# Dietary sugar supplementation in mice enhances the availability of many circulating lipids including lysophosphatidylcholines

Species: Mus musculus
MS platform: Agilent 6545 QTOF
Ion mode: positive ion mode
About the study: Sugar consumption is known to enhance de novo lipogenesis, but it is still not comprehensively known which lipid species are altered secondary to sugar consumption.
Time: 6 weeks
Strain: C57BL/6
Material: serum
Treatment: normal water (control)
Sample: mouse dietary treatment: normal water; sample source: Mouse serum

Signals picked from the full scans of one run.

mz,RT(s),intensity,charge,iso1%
288.9,1161,3.3e2,-,-
484.4,1161,4.7e2,-,-
704.5,1162,3.0e2,-,-
388.4,1164,7.6e2,1,36
766.6,1165,4.0e2,-,-
781.6,1166,5.9e2,-,-
802.6,1167,5.8e2,1,63
903.7,1167,5.2e2,-,-
824.7,1167,3.1e2,-,-
780.6,1168,1.1e3,-,-
836.7,1168,1.1e3,-,-
716.4,1168,3.8e2,-,-
920.6,1168,3.7e2,-,-
787.7,1169,7.8e2,1,35
818.6,1169,5.1e2,-,-
848.7,1169,4.8e2,-,-
603.5,1169,4.2e2,-,-
609.6,1169,3.4e2,-,-
264.9,1169,3.2e2,-,-
704.5,1169,2.8e2,-,-
548.5,1170,4.9e2,-,-
754.6,1171,3.0e2,-,-
732.6,1172,5.2e2,-,-
822.6,1172,4.0e2,-,-
809.6,1173,3.9e2,-,-
429.4,1175,3.9e2,-,-
445.4,1175,9.7e2,1,41
805.6,1175,5.3e2,-,-
808.6,1175,4.7e2,-,-
830.6,1175,2.9e2,-,-
804.6,1176,1.4e3,1,64
936.6,1177,3.1e2,-,-
826.6,1177,8.0e2,1,59
756.6,1178,3.6e2,-,-
369.4,1178,4.6e2,-,-
577.4,1178,3.0e2,-,-
649.5,1179,3.9e2,-,-
587.5,1181,4.0e2,-,-
159.0,1182,3.5e2,-,-
591.5,1184,1.4e3,1,42
848.6,1184,8.8e2,1,61
793.7,1184,5.0e2,-,-
917.6,1184,3.4e2,-,-
177.0,1184,3.1e2,-,-
784.7,1185,1.8e3,-,-
897.8,1185,5.3e2,1,76
892.5,1185,4.3e2,-,-
758.6,1186,1.3e3,1,50
792.7,1186,7.5e2,-,-
900.7,1186,5.6e2,1,62
911.8,1186,3.7e2,-,-
586.5,1186,3.0e2,-,-
891.6,1186,3.2e2,-,-
780.6,1187,5.9e2,1,58
871.8,1187,3.0e2,-,-
766.7,1187,5.8e2,-,-
616.5,1187,4.4e2,-,-
822.6,1188,5.1e2,-,-
802.6,1188,3.1e2,-,-
445.4,1189,9.0e2,-,-
874.6,1189,4.2e2,-,-
689.5,1189,3.8e2,-,-
741.5,1189,3.5e2,-,-
402.4,1189,3.2e2,-,-
284.3,1190,2.9e2,-,-
633.5,1190,5.6e2,-,-
612.6,1191,9.7e2,1,31
596.5,1191,4.7e2,-,-
667.5,1192,6.2e2,-,-
529.5,1192,6.6e2,-,-
429.4,1192,3.6e2,-,-
686.2,1193,4.8e2,-,-
684.2,1193,8.1e2,-,-
685.2,1194,6.2e2,-,-
620.6,1194,7.4e2,-,-
659.5,1195,4.3e2,-,-
634.5,1195,3.2e2,-,-
643.5,1196,1.9e3,1,44
638.6,1196,1.2e3,1,40
603.5,1196,3.7e2,-,-
652.7,1197,3.0e2,-,-
801.7,1199,6.3e2,1,62
575.5,1200,1.4e3,-,-
618.6,1200,9.3e2,1,52
590.5,1200,4.1e2,-,-
150.1,1200,8.2e2,-,-
664.5,1200,4.2e2,-,-
680.5,1200,2.9e2,-,-
589.5,1201,3.3e2,-,-
205.1,1201,1.8e3,-,-
227.0,1201,6.1e2,-,-
576.5,1202,5.4e2,-,-
736.6,1202,5.1e2,-,-
604.6,1202,4.8e2,-,-
628.6,1204,3.6e2,-,-
484.4,1204,5.1e2,-,-
369.4,1204,8.2e2,-,-
529.5,1204,3.9e2,-,-
563.4,1206,9.1e2,1,53
283.3,1206,8.0e2,-,-
558.5,1206,4.5e2,-,-
370.4,1206,3.4e2,-,-
669.6,1206,4.8e2,-,-
668.6,1207,1.0e3,1,53
646.6,1207,5.5e2,-,-
748.5,1207,3.5e2,-,-
820.7,1211,2.0e3,-,-
601.5,1211,3.0e2,-,-
704.5,1211,3.5e2,-,-
888.7,1213,3.2e2,-,-
852.7,1214,3.0e2,-,-
836.6,1215,4.4e2,-,-
780.7,1215,3.8e2,-,-
936.6,1218,3.6e2,-,-
288.9,1220,4.6e2,-,-
716.4,1220,3.3e2,-,-
744.5,1220,3.1e2,-,-
752.6,1220,3.5e2,-,-
1079.9,1222,8.8e2,1,75
688.6,1223,6.5e2,-,-
284.3,1223,4.2e2,-,-
551.4,1223,3.5e2,-,-
242.9,1224,4.6e2,-,-
769.6,1225,3.7e2,-,-
771.6,1225,3.4e2,-,-
850.7,1225,3.4e2,-,-
680.7,1226,1.4e3,-,-
815.7,1226,6.9e2,-,-
695.7,1226,5.0e2,-,-
760.6,1226,5.0e2,-,-
656.6,1226,4.7e2,-,-
221.0,1226,4.4e2,-,-
837.7,1226,4.4e2,-,-
594.6,1226,6.0e2,-,-
630.6,1227,2.9e2,-,-
816.7,1227,4.5e2,-,-
694.7,1228,8.4e2,-,-
748.5,1228,3.4e2,-,-
680.7,1228,1.5e3,1,42
615.6,1228,8.9e2,1,45
593.6,1229,8.7e2,-,-
216.9,1232,3.9e2,-,-
687.5,1234,4.4e2,-,-
671.5,1235,1.9e3,-,-
667.6,1235,3.0e2,-,-
677.5,1235,1.1e3,1,41
666.6,1236,7.7e2,-,-
672.5,1236,7.2e2,-,-
836.7,1236,5.6e2,-,-
530.5,1236,4.4e2,-,-
473.4,1237,3.9e2,-,-
619.5,1237,1.5e3,1,45
902.7,1238,3.2e2,-,-
836.7,1238,1.0e3,1,29
614.6,1238,5.4e2,-,-
593.5,1239,3.9e2,-,-
579.5,1239,3.8e2,-,-
369.4,1239,4.6e2,-,-
794.7,1239,4.0e2,-,-
704.5,1239,3.9e2,-,-
752.6,1240,4.0e2,-,-
635.5,1240,3.5e2,-,-
899.8,1240,3.4e2,-,-
284.3,1240,3.6e2,-,-
850.7,1241,4.5e2,-,-
658.6,1241,3.7e2,-,-
792.6,1242,4.3e2,-,-
802.6,1242,4.3e2,-,-
484.4,1242,3.6e2,-,-
645.5,1243,5.4e2,-,-
288.9,1244,3.6e2,-,-
663.5,1245,3.2e2,-,-
748.5,1246,3.2e2,-,-
785.2,1246,3.8e2,-,-
672.5,1246,3.0e2,-,-
728.6,1248,4.7e2,-,-
216.9,1249,4.2e2,-,-
630.6,1249,2.0e3,1,38
686.6,1249,6.8e2,1,51
749.8,1250,1.3e3,1,53
792.6,1251,1.2e3,-,-
369.4,1251,4.9e2,-,-
723.7,1251,4.4e2,-,-
737.7,1251,4.4e2,-,-
676.6,1251,3.7e2,-,-
604.6,1252,7.9e2,-,-
709.7,1252,7.7e2,1,67
748.5,1252,3.5e2,-,-
622.6,1253,1.4e3,1,40
698.6,1255,4.8e2,-,-
704.5,1255,4.7e2,-,-
768.7,1256,4.7e2,-,-
716.4,1257,3.9e2,-,-
216.9,1258,3.1e2,-,-
703.6,1258,8.0e2,-,-
242.9,1259,3.7e2,-,-
576.5,1259,8.7e2,1,41
597.5,1259,4.2e2,-,-
663.5,1261,3.4e2,-,-
820.6,1263,3.5e2,-,-
722.5,1263,6.6e2,-,-
794.6,1264,1.1e3,1,26
706.5,1264,5.8e2,-,-
629.5,1264,1.4e3,-,-
624.6,1264,4.6e2,-,-
848.7,1264,3.6e2,-,-
716.4,1266,3.4e2,-,-
723.5,1266,3.1e2,-,-
705.5,1267,1.1e3,-,-
744.5,1267,4.0e2,-,-
752.6,1267,3.7e2,-,-
727.5,1267,9.9e2,1,63
672.6,1267,6.8e2,1,66
650.6,1267,6.2e2,-,-
624.6,1267,3.6e2,-,-
748.5,1268,3.1e2,-,-
242.9,1269,3.3e2,-,-
288.9,1270,3.7e2,-,-
646.6,1270,3.2e2,-,-
283.3,1272,6.0e2,-,-
820.6,1272,4.4e2,-,-
782.7,1273,8.9e2,1,53
728.6,1273,7.8e2,-,-
796.7,1273,4.5e2,1,60
744.6,1273,9.6e2,1,53
766.6,1273,3.1e2,-,-
690.6,1274,4.4e2,-,-
668.7,1274,3.6e2,-,-
749.5,1274,1.3e3,-,-
429.4,1274,3.7e2,-,-
727.6,1275,1.2e3,-,-
820.6,1275,5.6e2,-,-
618.6,1276,8.5e2,1,51
738.8,1276,4.1e2,-,-
636.6,1276,1.8e3,1,49
723.7,1277,1.1e3,1,47
283.3,1277,8.2e2,-,-
915.6,1277,3.5e2,-,-
701.6,1279,1.1e3,-,-
820.6,1279,7.8e2,1,55
293.2,1279,5.8e2,-,-
703.6,1279,1.4e3,-,-
782.7,1279,4.0e2,-,-
766.7,1280,1.8e3,1,59
369.4,1280,8.0e2,-,-
698.6,1280,4.0e2,-,-
370.4,1280,3.8e2,-,-
702.6,1280,6.1e2,-,-
704.6,1281,7.3e2,-,-
780.7,1281,8.0e2,1,68
716.4,1281,5.0e2,-,-
216.9,1282,3.7e2,-,-
663.5,1282,3.1e2,-,-
820.6,1282,7.0e2,-,-
429.4,1283,3.6e2,-,-
731.6,1283,3.3e2,-,-
284.3,1283,3.0e2,-,-
765.6,1284,5.6e2,-,-
700.6,1284,3.2e2,-,-
647.6,1285,9.2e2,1,62
705.6,1285,8.6e2,1,42
642.5,1285,4.1e2,-,-
912.7,1286,3.2e2,-,-
641.5,1287,8.3e2,-,-
529.5,1288,9.8e2,1,41
288.9,1288,3.2e2,-,-
891.6,1288,9.1e2,1,51
907.6,1288,3.2e2,-,-
861.3,1289,1.6e3,-,-
886.7,1289,6.6e2,1,71
983.7,1290,4.1e2,-,-
859.3,1290,2.0e3,1,85
962.7,1290,9.2e2,1,76
605.5,1290,4.1e2,-,-
967.7,1291,9.8e2,1,73
862.3,1291,7.4e2,1,50
941.7,1291,3.4e2,-,-
216.9,1291,3.2e2,-,-
936.7,1293,3.3e2,-,-
660.6,1293,3.2e2,-,-
631.6,1293,5.8e2,-,-
842.6,1293,3.8e2,-,-
716.4,1294,2.9e2,-,-
936.6,1294,2.9e2,-,-
836.7,1294,4.8e2,1,75
841.6,1295,5.9e2,-,-
288.9,1295,4.5e2,-,-
283.3,1296,8.2e2,-,-
605.6,1297,5.3e2,-,-
709.6,1297,5.1e2,-,-
688.6,1297,3.9e2,-,-
1008.8,1298,8.5e2,-,-
283.3,1298,7.1e2,-,-
632.6,1299,1.3e3,1,52
959.7,1299,1.1e3,1,64
751.8,1299,1.0e3,1,49
892.5,1301,4.1e2,-,-
529.5,1301,4.1e2,-,-
1022.8,1302,4.0e2,-,-
786.7,1302,3.8e2,-,-
1058.8,1303,1.3e3,1,71
933.7,1303,5.6e2,-,-
883.6,1303,4.2e2,-,-
862.7,1303,1.6e3,1,69
867.6,1303,1.2e3,1,67
932.8,1303,7.7e2,1,41
1072.8,1303,5.0e2,1,70
1015.8,1303,4.4e2,-,-
1009.7,1304,1.5e3,1,76
937.7,1304,7.3e2,-,-
635.6,1304,3.8e2,-,-
912.7,1305,7.7e2,1,65
383.3,1305,4.3e2,-,-
917.7,1306,6.9e2,1,67
781.7,1306,2.9e2,-,-
766.7,1306,1.4e3,1,55
683.6,1307,5.5e2,-,-
696.6,1307,4.6e2,-,-
701.6,1307,6.5e2,1,55
780.7,1307,5.0e2,-,-
894.7,1307,4.0e2,-,-
868.7,1308,4.1e2,-,-
652.6,1309,5.5e2,-,-
216.9,1310,2.9e2,-,-
657.6,1310,1.1e3,1,34
936.6,1310,3.0e2,-,-
985.7,1311,1.2e3,1,68
716.4,1311,3.4e2,-,-
735.6,1312,8.9e2,1,64
935.7,1313,1.3e3,1,74
893.7,1315,1.9e3,-,-
998.8,1315,1.3e3,1,75
1035.7,1315,1.2e3,1,69
1084.8,1316,1.7e3,1,77
958.8,1316,1.5e3,1,55
1048.8,1316,7.8e2,1,70
1041.8,1316,3.9e2,1,98
926.7,1316,3.6e2,-,-
893.7,1316,2.0e3,1,61
1034.8,1316,1.7e3,1,79
1098.8,1316,5.2e2,1,92
501.4,1316,4.4e2,-,-
1060.8,1317,4.6e2,-,-
963.7,1317,4.1e2,-,-
748.5,1317,3.7e2,-,-
672.4,1317,2.9e2,-,-
487.4,1318,3.2e2,-,-
283.3,1318,6.9e2,-,-
440.4,1318,3.7e2,-,-
284.3,1319,3.0e2,-,-
910.6,1319,2.8e2,-,-
686.6,1319,3.0e2,-,-
843.6,1320,3.6e2,-,-
939.7,1320,3.3e2,-,-
936.7,1321,6.1e2,-,-
711.6,1321,2.0e3,1,49
1011.7,1321,3.0e2,-,-
515.4,1324,3.9e2,-,-
933.3,1324,1.8e3,1,89
369.4,1324,1.1e3,1,36
671.6,1324,8.1e2,1,44
839.7,1324,4.8e2,-,-
864.7,1325,6.2e2,-,-
952.7,1325,3.0e2,-,-
663.5,1325,2.8e2,-,-
776.7,1326,1.1e3,1,40
838.7,1326,6.1e2,-,-
1005.7,1326,5.3e2,-,-
672.5,1326,4.8e2,-,-
937.3,1326,4.4e2,-,-
1030.7,1326,1.2e3,1,66
1003.7,1326,9.4e2,-,-
982.8,1326,6.9e2,-,-
383.3,1326,5.7e2,-,-
996.8,1327,1.3e3,1,70
621.5,1327,5.1e2,-,-
981.8,1327,5.1e2,-,-
1111.9,1327,5.0e2,-,-
716.4,1327,3.9e2,-,-
1013.7,1328,1.3e3,-,-
902.7,1328,3.7e2,-,-
1004.7,1328,7.5e2,-,-
1086.9,1328,5.6e2,1,75
798.7,1328,4.1e2,-,-
1045.7,1329,7.8e2,1,75
1110.8,1329,5.6e2,-,-
1074.9,1329,9.9e2,1,77
892.7,1329,7.5e2,-,-
965.7,1329,5.2e2,-,-
1021.7,1330,8.8e2,1,72
367.3,1330,6.5e2,-,-
1034.8,1330,3.4e2,-,-
948.8,1330,5.7e2,-,-
975.8,1330,3.9e2,-,-
440.4,1330,3.5e2,-,-
934.8,1331,1.7e3,1,64
960.8,1331,1.5e3,-,-
964.7,1331,7.5e2,-,-
762.7,1331,4.0e2,-,-
766.7,1331,4.8e2,-,-
